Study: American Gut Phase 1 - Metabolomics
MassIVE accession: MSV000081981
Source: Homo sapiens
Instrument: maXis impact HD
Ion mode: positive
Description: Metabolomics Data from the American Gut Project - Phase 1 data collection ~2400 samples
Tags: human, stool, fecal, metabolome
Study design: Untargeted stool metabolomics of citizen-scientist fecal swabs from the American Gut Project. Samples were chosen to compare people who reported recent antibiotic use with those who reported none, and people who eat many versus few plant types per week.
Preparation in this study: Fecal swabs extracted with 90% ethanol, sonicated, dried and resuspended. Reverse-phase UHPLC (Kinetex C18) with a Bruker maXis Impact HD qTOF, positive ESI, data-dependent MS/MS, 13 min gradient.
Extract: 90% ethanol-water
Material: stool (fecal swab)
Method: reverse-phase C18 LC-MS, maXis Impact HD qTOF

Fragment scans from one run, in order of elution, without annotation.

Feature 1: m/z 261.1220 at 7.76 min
(170.100,73%);(175.064,100%);(188.075,68%);(190.069,35%);(212.831,45%);(224.170,28%);(245.155,45%);(249.877,37%)

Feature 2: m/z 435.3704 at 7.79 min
(98.909,6%);(98.983,100%);(99.115,4%);(116.978,7%);(116.993,7%);(127.143,5%);(140.011,4%);(141.072,10%);(156.995,3%);(178.051,4%);(179.001,12%);(213.005,6%);(267.167,5%);(323.184,4%);(377.218,4%);(417.333,6%);(421.287,6%);(432.423,4%);(433.172,4%);(433.288,4%);(433.324,6%)

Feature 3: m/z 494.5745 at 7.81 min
(87.045,81%);(89.060,86%);(177.173,100%);(205.045,70%);(234.969,70%);(242.283,65%);(335.235,54%);(441.212,43%);(473.753,46%);(475.291,59%)

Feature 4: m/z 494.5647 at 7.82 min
(98.984,15%);(124.009,6%);(163.058,5%);(166.087,6%);(305.260,6%);(397.785,5%);(398.821,6%);(437.206,5%);(492.467,6%);(492.551,4%);(494.565,100%)

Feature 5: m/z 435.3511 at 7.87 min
(98.985,100%);(116.991,7%);(192.896,6%);(193.080,7%);(197.017,8%);(213.011,9%);(213.206,5%);(214.010,8%);(225.082,7%);(231.147,6%);(267.165,7%);(304.024,5%);(321.313,6%);(358.173,6%);(358.224,7%);(424.846,6%);(433.292,13%)

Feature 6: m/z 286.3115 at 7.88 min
(88.076,8%);(146.055,9%);(183.025,5%);(186.066,13%);(245.152,9%);(286.308,100%)

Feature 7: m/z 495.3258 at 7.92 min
(97.099,18%);(98.984,36%);(121.907,12%);(164.007,11%);(167.072,11%);(244.073,12%);(291.151,12%);(311.300,13%);(315.229,12%);(321.818,11%);(329.123,10%);(356.906,19%);(444.009,19%);(470.720,12%);(492.764,23%);(493.545,15%);(495.321,100%)

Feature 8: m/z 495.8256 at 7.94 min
(85.098,59%);(86.097,76%);(87.042,100%);(98.981,66%);(99.082,80%);(147.025,51%);(163.903,93%);(167.040,61%);(242.287,80%);(263.108,80%);(267.179,76%);(271.322,61%);(272.125,68%);(297.159,56%);(311.295,68%);(323.109,56%);(353.237,61%);(366.172,56%);(435.369,56%);(454.329,63%);(476.138,76%);(477.561,100%)

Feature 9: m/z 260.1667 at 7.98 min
(146.061,9%);(148.067,3%);(175.064,10%);(188.068,6%);(189.076,2%);(258.298,3%);(260.164,100%)

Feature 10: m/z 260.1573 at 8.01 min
(147.069,32%);(162.053,50%);(175.023,37%);(175.066,100%);(176.067,60%);(177.064,45%);(188.074,63%);(189.074,43%);(191.142,55%);(200.108,42%);(212.876,50%);(258.152,47%);(258.272,40%)

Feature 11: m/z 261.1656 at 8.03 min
(147.065,9%);(175.062,100%);(188.070,11%);(206.096,10%);(231.031,10%);(261.169,44%)

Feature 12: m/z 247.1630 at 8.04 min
(124.047,5%);(124.086,100%);(125.088,15%);(148.087,7%);(165.105,7%);(187.996,7%);(189.110,25%);(212.144,10%);(221.154,12%);(247.166,17%)
